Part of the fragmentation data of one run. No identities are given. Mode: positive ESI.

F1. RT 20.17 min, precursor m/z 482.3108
m/z 283.0994 <12> | 339.2402 <5> | 340.2646 <4> | 341.2404 <21> | 421.2714 <2> | 424.3198 <2> | 462.3186 <4> | 464.2745 <100> | 465.3350 <41>

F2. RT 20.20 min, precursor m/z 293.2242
m/z 124.1276 <12> | 138.1061 <9> | 164.0588 <13> | 169.0181 <7> | 178.2006 <7> | 181.1357 <9> | 183.1069 <12> | 195.1184 <9> | 197.1358 <15> | 201.1211 <16> | 209.0738 <20> | 211.0793 <23> | 221.1463 <100> | 223.1055 <18> | 225.1688 <8> | 236.1512 <79> | 237.1885 <18> | 250.1400 <37> | 251.1959 <20> | 265.1859 <8> | 275.1112 <24> | 276.1980 <12>

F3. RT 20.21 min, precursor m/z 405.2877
m/z 129.0567 <3> | 201.1429 <3> | 227.1149 <4> | 228.1195 <5> | 229.1184 <4> | 269.1530 <8> | 270.1815 <12> | 271.1863 <16> | 283.1759 <5> | 284.1716 <7> | 285.1782 <7> | 293.1429 <12> | 294.1621 <23> | 295.1686 <36> | 311.1805 <27> | 312.1816 <63> | 313.2054 <100> | 330.2096 <4> | 331.1776 <7> | 386.2643 <13> | 387.2316 <66> | 388.0821 <3>

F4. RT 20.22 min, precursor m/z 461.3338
m/z 155.0980 <10> | 240.0613 <10> | 289.1322 <11> | 303.1527 <17> | 307.2079 <12> | 308.2623 <10> | 327.2254 <15> | 351.2073 <17> | 387.1525 <23> | 389.1459 <15> | 401.2258 <17> | 403.2129 <10> | 415.2775 <9> | 416.2611 <12> | 419.2231 <23> | 425.1675 <42> | 443.2920 <100> | 444.2807 <48> | 445.1898 <22> | 446.2006 <11> | 451.9285 <22> | 452.8707 <18>

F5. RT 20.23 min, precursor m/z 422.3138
m/z 155.1319 <5> | 195.0879 <4> | 251.0809 <4> | 267.1328 <4> | 271.0875 <6> | 285.2639 <4> | 293.1589 <5> | 295.2516 <6> | 311.2166 <8> | 312.3127 <8> | 313.1847 <15> | 331.2801 <12> | 341.2344 <11> | 359.2404 <8> | 362.1229 <9> | 363.2020 <100> | 364.3984 <12> | 376.6848 <8> | 377.3743 <65> | 387.3411 <26> | 404.2789 <33> | 405.2385 <88>

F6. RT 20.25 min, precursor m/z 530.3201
m/z 389.2472 <65> | 469.3244 <4> | 471.3240 <5> | 487.2258 <9> | 512.2918 <100> | 513.2320 <4>

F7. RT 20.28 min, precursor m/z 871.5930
m/z 183.9985 <7> | 261.8819 <7> | 469.2472 <6> | 489.2955 <7> | 533.3295 <8> | 567.3237 <7> | 589.2158 <9> | 685.6284 <8> | 686.6704 <100> | 715.7043 <6> | 767.5151 <35> | 768.4957 <9> | 773.5973 <7> | 797.3531 <29> | 798.3518 <8> | 811.4249 <7> | 812.5435 <14> | 827.6835 <9> | 841.3276 <11> | 851.4906 <11> | 853.5266 <24> | 854.5879 <15>

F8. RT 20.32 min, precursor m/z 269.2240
m/z 123.0768 <5> | 131.0889 <3> | 145.0769 <4> | 149.1417 <4> | 159.1035 <8> | 171.1356 <7> | 173.0876 <6> | 177.1227 <6> | 185.1578 <10> | 187.1226 <8> | 195.1950 <5> | 199.1399 <9> | 201.2429 <5> | 209.2579 <5> | 213.1724 <11> | 223.1653 <4> | 227.1642 <14> | 233.1373 <6> | 237.2221 <9> | 241.1272 <7> | 251.1772 <100> | 252.2435 <4>

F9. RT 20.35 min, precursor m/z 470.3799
m/z 145.0691 <57> | 151.1109 <13> | 249.2908 <22> | 267.1731 <97> | 268.1796 <18> | 273.3014 <41> | 274.2018 <11> | 283.0815 <17> | 291.2766 <24> | 309.2747 <12> | 323.2563 <12> | 371.1590 <16> | 393.3410 <19> | 407.3425 <37> | 410.2051 <43> | 411.2619 <100> | 412.2906 <31> | 425.4066 <56> | 428.4628 <10> | 452.2648 <93> | 453.3291 <35> | 461.4609 <16>

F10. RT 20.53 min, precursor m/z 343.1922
m/z 119.0333 <8> | 145.1207 <7> | 185.1478 <12> | 193.1378 <7> | 213.2246 <13> | 240.1742 <15> | 243.0296 <13> | 251.1336 <17> | 259.2336 <10> | 264.9404 <7> | 269.3062 <13> | 280.2598 <11> | 282.2508 <11> | 283.1940 <49> | 284.1331 <40> | 285.2293 <11> | 287.2060 <7> | 298.2619 <20> | 301.2023 <11> | 307.2061 <8> | 325.2452 <100> | 326.2638 <20>

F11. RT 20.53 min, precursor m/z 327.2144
m/z 98.9837 <3> | 174.9910 <1> | 327.2144 <100>

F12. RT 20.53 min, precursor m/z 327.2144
m/z 137.1331 <6> | 175.0321 <12> | 197.1460 <5> | 250.9544 <100> | 253.2267 <18> | 267.1505 <19> | 268.2960 <4> | 269.1963 <4> | 285.2740 <4> | 291.2249 <6> | 292.2451 <4> | 295.1920 <14> | 299.2650 <4> | 309.2513 <36> | 310.3055 <11>

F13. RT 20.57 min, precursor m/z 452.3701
m/z 157.0703 <31> | 175.1778 <46> | 189.2112 <30> | 193.1607 <46> | 203.0800 <27> | 207.1207 <33> | 241.1736 <32> | 255.1386 <36> | 269.1648 <48> | 273.2278 <100> | 281.1767 <32> | 283.2022 <38> | 291.2564 <74> | 295.1700 <34> | 297.2603 <46> | 309.2553 <28> | 311.2954 <40> | 323.2501 <44> | 389.3115 <68> | 393.3297 <100> | 434.2122 <35> | 435.4138 <52>

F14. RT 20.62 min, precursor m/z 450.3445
m/z 149.0345 <14> | 175.1024 <5> | 247.1894 <6> | 261.0855 <6> | 271.1855 <5> | 289.3042 <5> | 307.1191 <22> | 318.1054 <5> | 340.1828 <5> | 341.0630 <7> | 352.3527 <6> | 368.3128 <5> | 376.2022 <10> | 387.2237 <13> | 390.3748 <22> | 391.2370 <19> | 392.1380 <11> | 405.2907 <68> | 414.2964 <10> | 415.2019 <7> | 432.2908 <100> | 433.3147 <35>

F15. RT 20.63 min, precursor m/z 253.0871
m/z 138.0630 <28> | 140.0598 <2> | 154.2030 <2> | 161.1533 <2> | 169.0609 <4> | 177.0349 <2> | 178.1640 <22> | 179.1114 <2> | 181.1458 <4> | 183.2156 <2> | 193.0458 <8> | 194.1988 <4> | 195.0345 <8> | 196.0955 <55> | 197.0698 <3> | 207.1538 <3> | 210.2080 <4> | 211.0025 <12> | 217.2273 <7> | 221.1171 <3> | 235.1571 <100> | 236.1815 <33>

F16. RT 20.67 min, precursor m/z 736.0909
m/z 171.9862 <21> | 183.9733 <35> | 185.0890 <7> | 349.1436 <5> | 676.0323 <100> | 677.1971 <3> | 718.0498 <29> | 719.0280 <20>

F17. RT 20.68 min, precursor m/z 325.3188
m/z 109.0932 <5> | 113.0326 <5> | 123.0124 <6> | 127.1188 <5> | 171.0497 <9> | 192.0791 <6> | 213.2368 <7> | 215.1096 <8> | 225.1183 <6> | 237.1607 <6> | 247.1774 <6> | 253.1714 <5> | 265.0775 <30> | 267.1266 <9> | 279.1635 <16> | 280.1454 <58> | 283.1338 <7> | 289.1969 <6> | 297.0482 <5> | 307.2454 <100> | 308.2285 <32> | 309.3083 <6>

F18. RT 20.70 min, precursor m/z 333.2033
m/z 91.0536 <11> | 98.0960 <7> | 119.0849 <8> | 131.0846 <19> | 138.1267 <15> | 143.0843 <10> | 145.1000 <14> | 157.0998 <12> | 159.1161 <8> | 164.1422 <8> | 171.1157 <13> | 178.1571 <9> | 181.0996 <16> | 195.1150 <8> | 197.1308 <21> | 199.1466 <91> | 213.1255 <15> | 213.1623 <45> | 223.1465 <57> | 241.1570 <95> | 259.1672 <22> | 333.2017 <100>

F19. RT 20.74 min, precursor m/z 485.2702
m/z 351.1866 <37> | 411.2568 <3> | 425.2344 <100> | 467.2805 <7>

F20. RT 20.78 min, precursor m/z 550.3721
m/z 104.1064 <46> | 105.1097 <14> | 124.9992 <5> | 184.0720 <100> | 185.0755 <34> | 186.0762 <22> | 532.3632 <5> | 550.3746 <2>

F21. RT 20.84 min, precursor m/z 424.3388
m/z 136.9418 <26> | 165.1607 <23> | 175.1182 <9> | 196.0893 <14> | 204.1778 <11> | 242.1315 <10> | 245.2808 <23> | 269.1520 <15> | 278.2980 <11> | 332.3205 <10> | 350.2536 <59> | 351.2130 <12> | 361.2194 <41> | 364.2654 <13> | 365.2509 <71> | 366.2852 <38> | 367.2951 <27> | 379.3292 <68> | 382.1487 <15> | 406.3570 <56> | 407.2553 <100> | 415.6523 <16>

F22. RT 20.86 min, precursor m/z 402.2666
m/z 283.2609 <100> | 402.2668 <44>

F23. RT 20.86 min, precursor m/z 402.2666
m/z 283.2105 <100> | 283.9573 <5> | 342.3118 <7> | 343.1786 <5> | 384.2956 <4>

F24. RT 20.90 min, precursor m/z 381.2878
m/z 189.1078 <4> | 190.0846 <4> | 191.0884 <3> | 203.1189 <4> | 204.1004 <6> | 205.1013 <5> | 245.1686 <4> | 246.1867 <4> | 247.1718 <6> | 259.1768 <2> | 261.1694 <4> | 269.1458 <11> | 270.1933 <10> | 271.1752 <26> | 287.1932 <20> | 288.2059 <28> | 289.1705 <85> | 307.2358 <6> | 361.2539 <5> | 363.2019 <100> | 363.8583 <5>

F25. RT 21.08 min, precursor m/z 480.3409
m/z 104.0598 <69> | 124.9761 <5> | 180.9353 <29> | 184.0627 <13> | 239.9944 <63> | 273.0618 <3> | 339.2444 <35> | 417.3331 <8> | 419.4082 <2> | 420.3276 <2> | 421.2545 <10> | 435.1985 <11> | 436.0009 <2> | 441.8618 <2> | 458.2393 <2> | 462.2660 <100> | 463.4534 <3>

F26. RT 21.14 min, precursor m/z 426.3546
m/z 143.9222 <4> | 157.0510 <6> | 163.0529 <4> | 167.1619 <3> | 191.2276 <3> | 195.1526 <2> | 209.1945 <2> | 227.1451 <4> | 241.0884 <7> | 247.2051 <13> | 255.1507 <11> | 265.2358 <20> | 269.1331 <15> | 283.1285 <21> | 297.2490 <18> | 311.2374 <14> | 325.2609 <4> | 367.2384 <100> | 368.2981 <7> | 381.3196 <3> | 408.2975 <3>

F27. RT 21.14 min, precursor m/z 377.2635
m/z 151.0408 <8> | 156.9485 <8> | 169.1464 <8> | 171.1362 <21> | 173.1856 <15> | 187.1579 <7> | 189.1277 <10> | 195.1101 <16> | 197.1303 <7> | 201.2172 <15> | 203.2189 <8> | 219.1713 <18> | 243.2098 <12> | 257.2358 <15> | 267.2132 <45> | 285.1405 <100> | 289.2539 <7> | 303.1980 <58> | 317.2391 <12> | 319.1697 <21> | 359.2327 <53> | 360.3229 <13>

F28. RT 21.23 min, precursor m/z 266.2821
m/z 84.0570 <3> | 125.0864 <4> | 137.0716 <4> | 138.0743 <5> | 150.1038 <7> | 154.0018 <4> | 165.1343 <4> | 178.1645 <3> | 180.1553 <4> | 193.0493 <6> | 194.0735 <9> | 202.1631 <3> | 204.9590 <12> | 206.1380 <7> | 207.1578 <8> | 208.1098 <8> | 209.1918 <100> | 223.0422 <11> | 224.0812 <11> | 238.3032 <4> | 248.1472 <61> | 249.2048 <14>

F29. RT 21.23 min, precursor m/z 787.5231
m/z 184.0719 <12> | 185.0752 <1> | 383.2530 <1> | 426.2626 <1> | 427.2593 <4> | 483.2859 <2> | 501.2962 <2> | 787.5241 <100>

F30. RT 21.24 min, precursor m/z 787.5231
m/z 184.1102 <26> | 426.2363 <17> | 427.2453 <100> | 428.2817 <26> | 483.3389 <21> | 501.4100 <13> | 502.3704 <9> | 669.5905 <13> | 670.4524 <13> | 769.5776 <9>

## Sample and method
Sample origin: Mus musculus
Method: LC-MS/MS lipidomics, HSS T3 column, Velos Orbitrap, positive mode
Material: lung
Strain: C57BL/6J
Study: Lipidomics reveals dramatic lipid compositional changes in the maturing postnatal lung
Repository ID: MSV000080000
